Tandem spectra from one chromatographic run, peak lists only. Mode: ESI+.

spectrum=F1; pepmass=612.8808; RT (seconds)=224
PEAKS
87.0425 / 23; 89.0588 / 94; 102.0641 / 11; 103.0376 / 34; 124.0798 / 21; 131.0676 / 13; 133.0854 / 100; 146.0929 / 13;
147.0641 / 14; 163.0963 / 9; 175.0972 / 8; 177.1119 / 68; 178.1169 / 11; 191.0898 / 12; 195.0988 / 8; 199.1269 / 20;
221.1366 / 44; 235.1183 / 15; 243.1539 / 19; 265.1647 / 19; 309.1911 / 9; 604.8622 / 13; 605.3541 / 9; 609.3427 / 20;
609.8564 / 11; 610.3467 / 9; 611.3275 / 69; 612.8826 / 21
END

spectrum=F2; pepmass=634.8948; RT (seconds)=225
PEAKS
87.0423 / 22; 89.0587 / 87; 90.0631 / 7; 124.0808 / 11; 131.0715 / 10; 133.0853 / 100; 144.0783 / 16; 155.0993 / 9;
166.0888 / 9; 177.1118 / 54; 188.1028 / 11; 199.1223 / 14; 221.1379 / 27; 232.1258 / 9; 243.1528 / 26; 283.1422 / 7;
295.6967 / 8; 301.1542 / 8; 441.2735 / 10; 623.3459 / 9; 626.3709 / 9; 626.8842 / 7; 631.3625 / 23; 631.8644 / 16;
632.3549 / 8; 633.2824 / 8; 633.3406 / 63; 634.8972 / 10
END

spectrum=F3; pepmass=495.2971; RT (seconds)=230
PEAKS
396.3266 / 56; 397.3300 / 17; 414.3367 / 100; 415.3401 / 26; 416.3456 / 5; 495.2954 / 18
END

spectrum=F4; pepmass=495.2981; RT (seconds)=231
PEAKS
89.0588 / 6; 133.0847 / 6; 177.1122 / 6; 396.3263 / 50; 397.3296 / 14; 414.3370 / 100; 415.3402 / 28; 416.3429 / 5;
495.2973 / 35
END

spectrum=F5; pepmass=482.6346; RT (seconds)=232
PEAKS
80.0528 / 11; 87.0433 / 10; 89.0582 / 85; 102.0669 / 6; 103.0370 / 5; 103.0748 / 4; 115.0747 / 5; 117.0907 / 6;
124.0803 / 17; 131.0725 / 7; 133.0858 / 100; 144.0775 / 16; 146.0928 / 9; 147.0643 / 6; 155.0995 / 15; 166.0873 / 5;
168.1035 / 5; 175.0950 / 6; 177.1133 / 56; 188.1028 / 10; 199.1253 / 23; 210.1154 / 9; 221.1399 / 18; 232.1276 / 5;
243.1503 / 7; 254.1420 / 9; 265.1653 / 7; 347.1216 / 6
END

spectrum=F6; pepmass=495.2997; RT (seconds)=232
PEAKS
89.0589 / 14; 133.0856 / 17; 155.0985 / 3; 166.0895 / 3; 177.1122 / 10; 199.1246 / 4; 221.1387 / 5; 396.3265 / 53;
397.3307 / 13; 414.3372 / 100; 415.3409 / 26; 416.3450 / 4; 495.2972 / 27
END

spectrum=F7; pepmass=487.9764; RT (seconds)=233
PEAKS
80.0539 / 15; 87.0419 / 20; 89.0582 / 89; 102.0666 / 21; 103.0365 / 21; 117.0909 / 7; 124.0790 / 28; 133.0849 / 100;
134.0896 / 8; 146.0933 / 25; 155.0977 / 28; 166.0911 / 18; 168.1078 / 10; 175.0988 / 11; 177.1128 / 57; 188.1031 / 13;
199.1264 / 18; 217.1085 / 18; 221.1404 / 28; 232.1277 / 7; 235.1171 / 10; 243.1543 / 14; 254.1425 / 12; 265.1678 / 9;
283.1756 / 8; 327.2016 / 10; 387.2565 / 8; 486.2282 / 10
END

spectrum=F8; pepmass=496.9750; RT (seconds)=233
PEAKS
80.0534 / 4; 87.0424 / 4; 89.0582 / 38; 102.0664 / 5; 103.0377 / 4; 124.0791 / 8; 133.0851 / 41; 144.0769 / 8;
146.0913 / 4; 155.0986 / 11; 166.0899 / 8; 177.1125 / 32; 188.1047 / 4; 199.1253 / 10; 210.1159 / 8; 221.1376 / 14;
243.1500 / 5; 254.1434 / 4; 265.1630 / 3; 309.1875 / 3; 396.3266 / 47; 397.3302 / 14; 398.3417 / 4; 414.3364 / 82;
415.3413 / 28; 416.3480 / 9; 494.2932 / 100; 495.2959 / 36
END

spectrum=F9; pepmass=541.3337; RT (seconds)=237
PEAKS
80.0544 / 13; 87.0425 / 11; 89.0580 / 75; 102.0675 / 14; 103.0367 / 6; 124.0797 / 12; 133.0853 / 100; 134.0894 / 7;
144.0748 / 8; 146.0921 / 9; 155.0997 / 27; 164.1029 / 4; 166.0886 / 15; 168.1057 / 8; 177.1117 / 54; 188.1028 / 13;
199.1255 / 19; 210.1169 / 11; 221.1392 / 29; 232.1347 / 5; 243.1500 / 13; 265.1659 / 9; 276.1562 / 8; 287.1759 / 5;
301.8447 / 5; 309.1872 / 8; 481.2709 / 6; 539.2875 / 5
END

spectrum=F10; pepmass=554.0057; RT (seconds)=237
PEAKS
80.0541 / 8; 87.0420 / 9; 89.0589 / 90; 102.0678 / 10; 117.0895 / 9; 124.0791 / 14; 133.0850 / 100; 134.0886 / 11;
155.0982 / 17; 166.0906 / 33; 175.0937 / 15; 177.1120 / 66; 188.1013 / 27; 199.1254 / 13; 210.1192 / 15; 215.1333 / 12;
221.1375 / 37; 232.1289 / 8; 243.1504 / 13; 254.1389 / 9; 265.1662 / 19; 274.1771 / 8; 287.1709 / 10; 298.1771 / 7;
309.1855 / 8; 353.2124 / 9; 548.3260 / 20; 548.6638 / 15
END

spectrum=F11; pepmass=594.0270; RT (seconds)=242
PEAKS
80.0530 / 11; 87.0425 / 12; 89.0583 / 77; 102.0658 / 13; 103.0372 / 7; 117.0896 / 9; 124.0800 / 31; 131.0696 / 11;
133.0852 / 100; 134.0882 / 8; 144.0766 / 9; 146.0945 / 11; 147.0632 / 6; 155.0982 / 23; 168.1095 / 8; 175.0930 / 8;
177.1120 / 56; 188.1025 / 11; 190.1196 / 7; 199.1237 / 26; 221.1389 / 32; 243.1513 / 13; 254.1459 / 10; 265.1640 / 10;
343.1656 / 43; 344.1697 / 9; 591.3167 / 24; 592.3199 / 10
END

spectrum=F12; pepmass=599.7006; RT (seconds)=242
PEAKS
87.0429 / 19; 89.0583 / 78; 103.0375 / 13; 113.0592 / 6; 117.0885 / 7; 124.0813 / 10; 133.0847 / 100; 144.0765 / 7;
146.0937 / 18; 155.0977 / 12; 175.0946 / 9; 177.1098 / 49; 188.1059 / 12; 190.1199 / 9; 199.1247 / 13; 215.1266 / 9;
221.1373 / 22; 232.1309 / 8; 243.1516 / 21; 265.1630 / 14; 266.1678 / 6; 270.8418 / 6; 276.1587 / 8; 283.1761 / 7;
393.2020 / 6; 591.0351 / 6; 592.6940 / 13; 597.2726 / 6
END

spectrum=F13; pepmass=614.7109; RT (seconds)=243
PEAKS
80.0526 / 16; 87.0417 / 18; 89.0584 / 84; 90.0614 / 9; 102.0689 / 10; 103.0395 / 14; 124.0792 / 19; 133.0849 / 100;
134.0876 / 8; 146.0924 / 11; 155.0975 / 8; 166.0896 / 9; 175.0949 / 7; 177.1119 / 60; 180.1005 / 18; 188.1021 / 10;
199.1272 / 19; 210.1193 / 12; 212.1315 / 8; 215.1261 / 11; 221.1387 / 23; 232.1293 / 8; 243.1482 / 13; 265.1659 / 10;
303.1703 / 13; 607.3646 / 15; 611.3292 / 11; 612.7074 / 9
END

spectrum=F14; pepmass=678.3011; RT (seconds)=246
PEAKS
89.0577 / 19; 131.0886 / 7; 133.0865 / 29; 146.0945 / 5; 165.0696 / 5; 177.1105 / 11; 188.1053 / 8; 192.1019 / 9;
198.1087 / 6; 221.1381 / 6; 243.1546 / 6; 257.1288 / 6; 264.0907 / 10; 283.1504 / 5; 301.1548 / 9; 345.1401 / 13;
389.1726 / 6; 411.1928 / 5; 493.1933 / 20; 494.1968 / 8; 495.2114 / 6; 535.2085 / 5; 553.2181 / 85; 554.2225 / 49;
555.2252 / 15; 645.3586 / 5; 675.3245 / 7; 678.3006 / 100
END

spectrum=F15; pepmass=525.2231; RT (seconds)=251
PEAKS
80.0537 / 2; 87.0439 / 2; 89.0585 / 6; 124.0806 / 2; 133.0858 / 7; 163.0742 / 2; 168.1056 / 2; 173.0595 / 2;
177.0531 / 3; 177.1098 / 2; 191.0719 / 3; 219.0651 / 7; 229.1340 / 16; 237.0750 / 2; 271.1424 / 2; 275.1392 / 2;
287.1408 / 2; 289.1548 / 52; 290.1556 / 8; 301.1548 / 7; 361.1524 / 2; 507.2104 / 2; 523.3294 / 2; 525.2232 / 100
END

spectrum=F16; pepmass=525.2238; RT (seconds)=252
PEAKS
124.0775 / 3; 135.1155 / 3; 155.0969 / 5; 163.0758 / 4; 173.0584 / 4; 173.1118 / 3; 177.0558 / 4; 191.0692 / 5;
193.0835 / 3; 212.0770 / 3; 219.0654 / 19; 229.1326 / 20; 230.1366 / 11; 237.0750 / 5; 271.1393 / 3; 273.1566 / 3;
275.1401 / 3; 289.1538 / 87; 290.1573 / 13; 301.1568 / 11; 361.1578 / 3; 447.1953 / 3; 507.2120 / 3; 523.3012 / 3;
523.3528 / 3; 525.2225 / 100
END

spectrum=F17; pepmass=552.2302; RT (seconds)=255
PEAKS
121.1041 / 6; 133.0838 / 9; 175.1442 / 7; 199.1308 / 6; 221.1389 / 7; 323.1320 / 22; 395.2298 / 26; 396.2301 / 11;
411.2090 / 9; 413.2355 / 65; 414.2414 / 18; 429.1445 / 7; 431.2479 / 30; 432.2444 / 11; 449.2556 / 6; 483.1887 / 7;
492.2686 / 7; 493.1438 / 7; 493.1969 / 29; 494.2032 / 16; 501.2695 / 7; 511.2042 / 100; 512.2045 / 30; 513.2062 / 7;
527.1994 / 9; 528.2053 / 8; 529.2166 / 24; 530.2206 / 11
END

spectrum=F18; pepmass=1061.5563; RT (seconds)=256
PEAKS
333.1810 / 3; 346.1941 / 3; 348.2051 / 6; 406.2141 / 4; 421.2351 / 5; 464.2178 / 21; 465.2251 / 21; 466.2304 / 7;
589.3023 / 100; 590.3060 / 35; 591.3079 / 7
END

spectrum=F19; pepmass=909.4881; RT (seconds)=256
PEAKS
119.0871 / 3; 121.1028 / 3; 133.0995 / 6; 155.0682 / 8; 173.0758 / 4; 173.1341 / 3; 181.1239 / 5; 187.1446 / 3;
203.1443 / 4; 215.1451 / 3; 251.0791 / 3; 264.1889 / 3; 299.1359 / 4; 301.1557 / 4; 321.1865 / 3; 339.2661 / 4;
340.2690 / 3; 357.2787 / 100; 358.2827 / 27; 359.2806 / 5; 397.2830 / 4; 433.3008 / 4; 461.1864 / 11; 472.3122 / 3;
511.2205 / 3; 591.2870 / 5; 858.4935 / 3; 907.4362 / 5
END

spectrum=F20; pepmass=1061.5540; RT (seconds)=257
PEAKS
346.1902 / 3; 406.2131 / 4; 464.2177 / 17; 465.2254 / 16; 466.2307 / 5; 589.3022 / 100; 590.3036 / 41; 591.3100 / 8
END

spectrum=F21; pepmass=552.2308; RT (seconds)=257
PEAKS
133.0854 / 20; 147.1113 / 11; 161.1295 / 11; 177.1123 / 12; 323.1354 / 20; 393.2115 / 15; 395.2302 / 37; 408.1828 / 11;
411.2169 / 17; 413.2368 / 79; 414.2385 / 17; 431.2454 / 33; 447.2402 / 13; 448.2485 / 15; 492.2601 / 14; 493.1909 / 41;
495.1881 / 11; 509.1888 / 19; 511.2023 / 100; 512.2072 / 25; 527.1965 / 42; 528.2000 / 20; 529.2127 / 29; 530.2125 / 13;
547.2170 / 17; 550.2690 / 14; 550.3041 / 10; 550.3489 / 10
END

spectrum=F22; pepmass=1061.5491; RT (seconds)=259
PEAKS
333.1877 / 3; 346.1917 / 4; 348.2077 / 7; 392.1953 / 4; 406.2124 / 7; 421.2395 / 6; 464.2180 / 33; 465.2265 / 28;
466.2326 / 10; 589.3028 / 100; 590.3057 / 41; 591.3117 / 12
END

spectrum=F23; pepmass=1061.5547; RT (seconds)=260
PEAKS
346.1922 / 4; 348.2082 / 4; 406.2108 / 5; 421.2325 / 4; 464.2198 / 25; 465.2225 / 23; 466.2313 / 7; 589.3026 / 100;
590.3054 / 39; 591.3120 / 9
END

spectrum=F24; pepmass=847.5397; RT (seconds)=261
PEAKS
147.1169 / 4; 161.1336 / 5; 177.1296 / 4; 201.1659 / 3; 235.1681 / 3; 309.2607 / 7; 339.2717 / 3; 355.2634 / 10;
357.2789 / 100; 358.2834 / 34; 359.2844 / 5; 373.2717 / 11; 375.2892 / 12; 376.2922 / 3; 391.2805 / 4; 455.2452 / 3;
750.5870 / 3
END

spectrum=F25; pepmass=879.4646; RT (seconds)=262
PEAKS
121.0258 / 4; 147.1180 / 7; 250.0850 / 5; 271.1447 / 5; 289.1534 / 8; 291.1586 / 4; 343.1701 / 5; 375.1907 / 4;
377.2069 / 5; 390.2200 / 13; 407.2150 / 5; 409.1695 / 13; 434.2038 / 11; 448.2203 / 13; 506.2275 / 14; 507.2337 / 20;
508.2504 / 26; 509.2529 / 7; 510.2486 / 4; 629.2928 / 8; 631.3187 / 63; 632.3094 / 33; 633.3284 / 14; 634.3324 / 9;
755.3907 / 8; 756.4114 / 4; 877.4674 / 5; 879.4681 / 100
END

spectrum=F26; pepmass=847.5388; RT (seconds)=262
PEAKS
195.1366 / 3; 357.2781 / 100; 358.2816 / 27; 359.2833 / 4; 373.2743 / 6; 375.2886 / 14
END

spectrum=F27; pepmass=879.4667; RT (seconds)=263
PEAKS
289.1579 / 4; 311.2989 / 2; 343.1638 / 3; 357.2737 / 2; 375.1952 / 6; 390.2172 / 2; 405.2496 / 2; 409.1743 / 9;
410.1794 / 2; 434.2039 / 5; 435.2102 / 2; 448.2224 / 6; 449.2234 / 3; 450.2306 / 2; 462.2553 / 2; 463.2503 / 2;
506.2297 / 8; 507.2372 / 11; 508.2424 / 12; 509.2498 / 3; 513.2820 / 2; 631.3131 / 40; 632.3182 / 14; 633.3250 / 8;
634.3348 / 3; 755.3831 / 2; 877.4542 / 3; 879.4666 / 100
END

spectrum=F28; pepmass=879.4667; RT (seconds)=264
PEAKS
289.1548 / 2; 343.1679 / 3; 357.2826 / 2; 375.1920 / 2; 390.2163 / 4; 409.1773 / 3; 410.1622 / 2; 434.2080 / 7;
435.2115 / 4; 446.2202 / 2; 448.2174 / 4; 462.2376 / 2; 463.2420 / 3; 506.2317 / 7; 507.2318 / 18; 507.2926 / 2;
508.2416 / 20; 509.2482 / 5; 629.2986 / 2; 631.3129 / 57; 632.3174 / 31; 633.3214 / 7; 634.3300 / 3; 755.3877 / 2;
756.3883 / 2; 877.4483 / 3; 879.4670 / 100
END

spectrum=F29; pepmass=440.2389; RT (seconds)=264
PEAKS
115.0778 / 6; 124.0753 / 62; 125.0836 / 27; 132.0880 / 6; 135.0737 / 6; 147.0787 / 6; 147.1141 / 10; 159.0815 / 5;
165.0183 / 6; 166.0854 / 9; 183.0833 / 5; 193.0924 / 5; 195.0601 / 5; 270.1553 / 8; 283.1452 / 7; 316.1848 / 6;
328.1840 / 8; 343.1682 / 12; 377.2034 / 6; 389.2676 / 5; 401.2016 / 6; 407.2554 / 6; 425.3045 / 6; 431.2403 / 8;
432.2451 / 7; 433.2122 / 6; 437.7693 / 5; 440.2365 / 100
END

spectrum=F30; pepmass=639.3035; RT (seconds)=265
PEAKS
89.0569 / 8; 102.0672 / 6; 146.0900 / 6; 209.1316 / 7; 213.1019 / 6; 229.1374 / 10; 241.1336 / 10; 265.1631 / 6;
273.1615 / 9; 300.1553 / 6; 301.1547 / 58; 302.1567 / 7; 328.1383 / 8; 329.1509 / 7; 350.1739 / 6; 353.1468 / 11;
367.1516 / 6; 369.1795 / 6; 413.1673 / 12; 429.1673 / 40; 430.1677 / 15; 431.1817 / 32; 471.2043 / 7; 516.2410 / 32;
622.2803 / 7; 637.2802 / 14; 637.3194 / 11; 639.3012 / 100
END

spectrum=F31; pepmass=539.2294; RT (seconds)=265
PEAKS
89.0582 / 17; 91.0542 / 10; 124.0821 / 15; 133.0853 / 26; 155.1021 / 10; 169.1037 / 10; 215.1418 / 10; 221.1375 / 21;
265.1388 / 12; 294.1369 / 13; 299.1585 / 12; 343.1949 / 11; 365.1562 / 13; 378.1778 / 11; 411.2846 / 15; 439.3103 / 12;
443.3101 / 10; 457.3278 / 20; 462.8071 / 10; 480.2091 / 12; 489.2887 / 10; 504.0230 / 10; 510.3243 / 10; 524.3507 / 11;
536.3067 / 14; 537.2886 / 15; 537.3429 / 12; 539.2224 / 100
END

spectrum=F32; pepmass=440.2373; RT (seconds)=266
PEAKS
96.0821 / 9; 97.0996 / 10; 123.1150 / 7; 124.0735 / 28; 125.0819 / 13; 164.0965 / 6; 175.1094 / 7; 184.1541 / 6;
193.1326 / 6; 224.1326 / 10; 231.1070 / 6; 235.1328 / 7; 236.1548 / 6; 261.1890 / 6; 279.1493 / 9; 294.1105 / 6;
307.1648 / 9; 327.1341 / 6; 343.1587 / 8; 385.2295 / 7; 387.2571 / 7; 390.2203 / 10; 431.2318 / 12; 431.7304 / 6;
434.2053 / 9; 438.1796 / 8; 438.2845 / 7; 440.2365 / 100
END

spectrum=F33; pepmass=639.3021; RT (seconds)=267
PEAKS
89.0597 / 9; 133.0868 / 18; 177.1097 / 10; 189.0416 / 7; 243.1494 / 8; 244.1221 / 7; 257.1314 / 15; 273.1612 / 8;
285.1214 / 11; 285.3416 / 7; 301.1561 / 94; 302.1563 / 17; 309.1636 / 8; 328.1415 / 7; 329.1534 / 11; 339.1667 / 8;
371.1628 / 10; 383.1705 / 7; 413.1716 / 7; 429.1647 / 42; 430.1664 / 12; 431.1798 / 33; 516.2402 / 16; 636.3020 / 8;
637.2318 / 7; 637.2885 / 15; 637.3658 / 10; 639.3044 / 100
END

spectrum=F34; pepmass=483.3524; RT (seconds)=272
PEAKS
77.0533 / 12; 108.0881 / 12; 117.0897 / 100; 123.1181 / 11; 135.0449 / 12; 146.0949 / 11; 166.0903 / 11; 175.1314 / 18;
177.1358 / 12; 183.1179 / 16; 186.1105 / 11; 194.0439 / 12; 235.1734 / 11; 240.0928 / 11; 263.0990 / 10; 271.1427 / 19;
304.2010 / 11; 316.1591 / 10; 318.1437 / 12; 324.1193 / 10; 366.1836 / 12; 383.2661 / 11; 426.3138 / 12; 429.8018 / 14;
474.3008 / 10; 481.1946 / 10; 481.2833 / 12; 483.3576 / 52
END

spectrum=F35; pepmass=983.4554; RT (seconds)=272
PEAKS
357.2796 / 38; 358.2879 / 9; 379.2981 / 7; 395.2204 / 14; 397.2715 / 43; 397.3113 / 12; 398.2722 / 12; 413.2365 / 34;
414.2401 / 11; 415.3221 / 7; 416.3161 / 14; 417.3212 / 6; 431.2543 / 10; 493.1918 / 32; 494.2021 / 6; 495.2726 / 17;
511.2020 / 35; 512.2056 / 8; 513.2901 / 24; 529.2149 / 68; 530.2182 / 21; 547.2287 / 23; 548.2286 / 9; 787.5228 / 11;
885.4865 / 100; 886.4913 / 65; 887.4894 / 29; 983.4594 / 13
END

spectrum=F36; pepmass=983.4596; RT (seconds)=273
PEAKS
357.2767 / 47; 358.2825 / 9; 380.2999 / 7; 395.2275 / 13; 397.2715 / 33; 398.2725 / 7; 413.2354 / 32; 414.2404 / 10;
415.3225 / 8; 416.3151 / 12; 431.2489 / 13; 493.1929 / 26; 494.1967 / 12; 495.2768 / 16; 511.2045 / 28; 512.2036 / 10;
513.2872 / 11; 529.2158 / 71; 530.2070 / 17; 531.2156 / 10; 547.2243 / 19; 548.2236 / 7; 787.5190 / 14; 885.4914 / 100;
886.4884 / 74; 887.4991 / 28; 887.5593 / 7; 983.4680 / 12
END

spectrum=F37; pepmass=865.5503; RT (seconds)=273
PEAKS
101.0603 / 3; 135.1149 / 4; 181.1208 / 5; 195.1366 / 4; 209.1358 / 3; 211.1429 / 5; 215.1782 / 4; 226.1335 / 3;
235.1695 / 3; 243.1683 / 3; 301.1562 / 4; 321.2568 / 3; 339.2709 / 6; 357.2783 / 100; 358.2857 / 29; 359.2834 / 6;
375.2896 / 15; 376.2906 / 7; 394.1953 / 3; 395.2132 / 3; 397.2709 / 31; 397.3108 / 4; 398.2706 / 3; 767.5823 / 8;
768.5906 / 10; 786.6014 / 4; 865.5425 / 4
END

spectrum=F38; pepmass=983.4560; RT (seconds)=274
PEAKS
357.2790 / 27; 358.2836 / 7; 395.2260 / 14; 397.2693 / 41; 397.3109 / 7; 398.2771 / 9; 413.2393 / 27; 415.3178 / 7;
431.2447 / 12; 433.3346 / 6; 449.2590 / 7; 493.1889 / 16; 494.1972 / 6; 495.2736 / 12; 511.2013 / 22; 512.2158 / 6;
513.2892 / 19; 514.2852 / 8; 515.2972 / 6; 529.2138 / 48; 530.2160 / 8; 547.2271 / 13; 548.2296 / 6; 787.5192 / 8;
885.4846 / 100; 886.4910 / 62; 887.4896 / 17; 983.4518 / 13
END

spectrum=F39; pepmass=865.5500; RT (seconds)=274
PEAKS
149.0987 / 3; 163.1493 / 5; 181.1171 / 5; 185.1266 / 4; 193.0905 / 4; 221.1425 / 3; 247.1666 / 5; 261.1848 / 5;
263.1999 / 7; 339.2654 / 4; 357.2791 / 100; 358.2820 / 39; 375.2915 / 10; 376.2905 / 8; 393.3101 / 3; 397.2046 / 3;
397.2700 / 25; 398.2766 / 4; 432.2800 / 4; 491.2728 / 4; 624.7877 / 4; 737.3630 / 3; 767.5784 / 8; 785.5912 / 9;
786.5865 / 4; 865.5414 / 4
END

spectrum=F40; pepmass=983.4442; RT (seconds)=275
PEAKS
357.2789 / 28; 358.2827 / 8; 395.2339 / 6; 397.2722 / 47; 398.2803 / 16; 398.3148 / 8; 413.2389 / 27; 416.3167 / 10;
431.2513 / 19; 493.1935 / 23; 495.2740 / 12; 507.2095 / 6; 511.2065 / 48; 512.2061 / 9; 513.2918 / 13; 515.2933 / 6;
529.2148 / 77; 530.2171 / 15; 531.2239 / 9; 547.2255 / 20; 548.2280 / 9; 787.5219 / 13; 885.4858 / 100; 886.4904 / 55;
887.4843 / 26; 888.5122 / 7; 889.4972 / 6; 983.4460 / 9
END

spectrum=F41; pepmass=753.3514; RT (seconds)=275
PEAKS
103.0400 / 13; 268.1313 / 38; 279.0866 / 14; 279.1256 / 17; 280.1349 / 33; 281.1331 / 19; 301.1541 / 72; 302.1567 / 15;
332.1754 / 14; 346.1886 / 17; 357.2753 / 37; 391.1989 / 13; 397.2562 / 16; 403.1951 / 44; 406.2118 / 24; 407.2182 / 13;
414.7384 / 13; 464.2162 / 25; 465.2285 / 29; 466.2282 / 19; 476.2135 / 19; 514.2091 / 14; 567.2773 / 13; 589.3138 / 17;
590.3019 / 17; 628.2548 / 16; 630.2727 / 13; 753.3523 / 100
END

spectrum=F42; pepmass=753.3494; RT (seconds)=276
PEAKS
133.0834 / 14; 263.1487 / 10; 268.1325 / 40; 269.1415 / 10; 279.1240 / 13; 280.1389 / 39; 301.1562 / 100; 333.1825 / 13;
343.1652 / 14; 346.1871 / 12; 348.2157 / 12; 357.2804 / 20; 358.2900 / 14; 391.1924 / 22; 393.2110 / 17; 394.1957 / 10;
403.2057 / 22; 404.2065 / 13; 405.2078 / 9; 439.1778 / 10; 464.2138 / 12; 465.2197 / 29; 568.2703 / 12; 589.3046 / 13;
691.3431 / 15; 737.4433 / 10; 750.4793 / 11; 753.3536 / 72
END

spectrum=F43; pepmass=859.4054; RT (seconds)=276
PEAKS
125.0626 / 7; 177.1109 / 6; 343.1664 / 100; 344.1651 / 12; 357.2740 / 12; 405.0725 / 9; 409.0801 / 9; 423.0901 / 7;
438.2051 / 6; 466.2332 / 13; 467.2462 / 12; 528.1465 / 23; 529.1546 / 12; 530.1413 / 16; 532.1488 / 7; 591.3167 / 55;
592.3200 / 16; 622.2723 / 39; 622.7786 / 34; 623.2769 / 36; 623.7780 / 27; 624.2830 / 47; 624.7892 / 9; 653.2348 / 27;
654.2371 / 7; 655.2308 / 19; 657.2263 / 9; 857.3154 / 7
END

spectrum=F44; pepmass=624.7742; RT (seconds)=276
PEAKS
343.1654 / 39; 344.1691 / 9; 423.0895 / 5; 466.2358 / 5; 467.2401 / 5; 528.1453 / 10; 529.1505 / 4; 530.1455 / 7;
531.1483 / 3; 532.1464 / 5; 540.0092 / 5; 558.0188 / 3; 591.3176 / 47; 592.3210 / 20; 593.3231 / 4; 622.0291 / 100;
623.0328 / 16
END

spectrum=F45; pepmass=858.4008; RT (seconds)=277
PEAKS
180.1044 / 5; 343.1652 / 100; 344.1686 / 29; 361.0827 / 7; 405.0792 / 14; 423.0885 / 10; 466.2309 / 12; 467.2401 / 19;
468.2455 / 7; 528.1436 / 24; 529.1437 / 9; 530.1437 / 20; 531.1532 / 12; 532.1432 / 9; 546.1634 / 8; 591.3189 / 68;
592.3228 / 24; 622.2801 / 26; 622.7753 / 30; 623.2745 / 38; 623.7769 / 19; 624.2745 / 30; 624.7762 / 16; 653.2354 / 27;
654.2502 / 15; 655.2268 / 13; 656.2337 / 9; 657.2337 / 11
END

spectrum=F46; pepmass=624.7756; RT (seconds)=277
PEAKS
164.0724 / 3; 211.1222 / 4; 225.1392 / 4; 283.1438 / 3; 343.1658 / 82; 344.1705 / 22; 345.1720 / 4; 361.0891 / 7;
405.0793 / 6; 423.0898 / 8; 425.0866 / 5; 427.0865 / 5; 466.2319 / 13; 467.2389 / 14; 468.2449 / 3; 471.1271 / 3;
528.1477 / 29; 529.1498 / 10; 530.1457 / 18; 531.1486 / 8; 532.1481 / 13; 540.0081 / 4; 546.1588 / 5; 591.3180 / 100;
592.3210 / 38; 593.3243 / 9; 622.0292 / 91; 623.0308 / 18
END

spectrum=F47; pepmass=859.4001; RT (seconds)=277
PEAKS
343.1660 / 100; 344.1654 / 22; 405.0807 / 18; 423.0888 / 11; 425.0882 / 6; 427.0874 / 7; 466.2378 / 17; 467.2397 / 19;
528.1485 / 52; 529.1503 / 8; 530.1440 / 15; 531.1495 / 11; 532.1428 / 13; 591.3167 / 94; 592.3195 / 34; 593.3260 / 8;
622.2755 / 41; 622.7812 / 27; 623.2774 / 34; 623.7730 / 16; 624.2764 / 27; 624.7736 / 17; 625.2689 / 7; 653.2310 / 47;
654.2328 / 15; 655.2344 / 22; 656.2394 / 15; 657.2308 / 19
END

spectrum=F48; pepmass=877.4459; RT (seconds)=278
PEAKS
335.1856 / 9; 343.1654 / 49; 344.1700 / 14; 357.2689 / 8; 399.1418 / 9; 409.1818 / 8; 423.0832 / 11; 436.2405 / 11;
466.2300 / 12; 467.2807 / 7; 498.2477 / 8; 585.3046 / 10; 591.3176 / 38; 592.3170 / 19; 623.2938 / 9; 629.2958 / 72;
630.2898 / 21; 631.2733 / 7; 631.3083 / 7; 643.7458 / 9; 655.2333 / 8; 657.2197 / 8; 690.2249 / 14; 691.2297 / 16;
753.3771 / 8; 772.7128 / 8; 874.4094 / 8; 877.4539 / 100
END

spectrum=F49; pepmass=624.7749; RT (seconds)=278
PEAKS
211.1237 / 4; 343.1653 / 91; 344.1685 / 20; 361.0882 / 8; 363.0854 / 3; 405.0823 / 4; 407.0750 / 3; 423.0904 / 8;
425.0887 / 5; 427.0817 / 3; 466.2346 / 17; 467.2394 / 9; 468.2399 / 3; 528.1487 / 28; 529.1508 / 10; 530.1442 / 16;
531.1466 / 7; 532.1432 / 13; 533.1473 / 4; 540.0079 / 5; 546.1581 / 4; 591.3175 / 100; 592.3223 / 39; 593.3255 / 10;
622.0285 / 83; 623.0332 / 13
END

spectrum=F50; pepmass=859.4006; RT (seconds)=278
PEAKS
155.0655 / 6; 343.1658 / 100; 344.1670 / 20; 345.1706 / 6; 363.0964 / 8; 405.0810 / 6; 423.0902 / 14; 466.2347 / 26;
467.2350 / 12; 528.1486 / 34; 529.1517 / 14; 530.1443 / 20; 532.1437 / 10; 546.1550 / 6; 591.3152 / 96; 592.3159 / 21;
622.2770 / 39; 622.7745 / 35; 623.2698 / 30; 623.7715 / 40; 624.2702 / 21; 624.7814 / 20; 625.2758 / 7; 653.2307 / 33;
654.2327 / 23; 655.2341 / 22; 656.2370 / 15; 657.2261 / 14
END

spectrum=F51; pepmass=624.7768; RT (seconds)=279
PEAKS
211.1237 / 4; 247.9297 / 3; 343.1653 / 83; 344.1697 / 18; 345.1715 / 4; 361.0890 / 5; 365.0834 / 3; 405.0788 / 6;
423.0882 / 8; 425.0865 / 3; 466.2331 / 12; 467.2389 / 11; 468.2426 / 3; 528.1463 / 25; 529.1526 / 6; 530.1452 / 16;
531.1458 / 8; 532.1434 / 12; 533.1464 / 6; 546.1582 / 5; 591.3182 / 91; 592.3207 / 33; 593.3289 / 8; 594.3304 / 3;
622.0287 / 100; 623.0347 / 19
END

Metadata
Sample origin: Homo sapiens
Mass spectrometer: maXis
Preparation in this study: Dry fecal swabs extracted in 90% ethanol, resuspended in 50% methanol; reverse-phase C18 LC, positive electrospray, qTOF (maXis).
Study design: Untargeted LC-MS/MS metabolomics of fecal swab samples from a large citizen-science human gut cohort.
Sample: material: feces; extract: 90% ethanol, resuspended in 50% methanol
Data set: AmericanGut3K dataset
